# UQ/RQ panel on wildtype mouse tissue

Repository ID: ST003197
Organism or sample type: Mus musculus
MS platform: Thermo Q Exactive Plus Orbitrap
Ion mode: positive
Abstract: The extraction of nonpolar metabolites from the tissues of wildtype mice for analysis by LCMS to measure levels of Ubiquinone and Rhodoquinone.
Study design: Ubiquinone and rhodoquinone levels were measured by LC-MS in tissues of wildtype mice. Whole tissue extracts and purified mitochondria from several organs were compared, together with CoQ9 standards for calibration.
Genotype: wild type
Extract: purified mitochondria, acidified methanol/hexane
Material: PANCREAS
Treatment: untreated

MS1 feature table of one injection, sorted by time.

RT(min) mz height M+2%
2.19 892.679 2.2e4 -
2.19 604.457 8.1e4 -
2.19 683.386 4.6e4 -
2.19 801.553 2.6e4 -
2.19 652.436 2.3e4 -
2.20 614.399 8.0e4 -
2.20 778.556 7.8e4 -
2.20 854.585 5.8e4 -
2.20 731.588 4.7e4 -
2.20 900.563 3.8e4 -
2.20 723.501 3.0e4 -
2.20 815.714 7.1e4 -
2.20 728.535 4.5e4 -
2.20 877.562 4.3e4 -
2.20 781.258 3.3e4 -
2.20 903.569 2.9e4 -
2.20 600.435 2.7e4 -
2.20 605.455 5.3e4 -
2.20 825.568 3.4e4 -
2.20 976.769 2.6e4 -
2.20 623.463 5.7e4 -
2.20 926.520 4.5e4 -
2.20 774.547 4.4e4 -
2.20 621.467 4.3e4 -
2.20 878.571 4.1e4 -
2.20 685.393 3.4e4 -
2.20 699.362 2.9e4 -
2.20 886.756 2.9e4 -
2.20 864.639 7.1e4 -
2.20 615.404 5.6e4 -
2.20 860.615 4.0e4 -
2.20 784.286 3.1e4 -
2.20 665.447 3.0e4 -
2.20 884.521 2.8e4 -
2.20 613.514 2.3e4 -
2.20 738.538 2.1e4 -
2.21 924.732 7.5e4 -
2.21 780.254 6.3e4 -
2.21 758.343 5.3e4 -
2.21 868.528 4.3e4 -
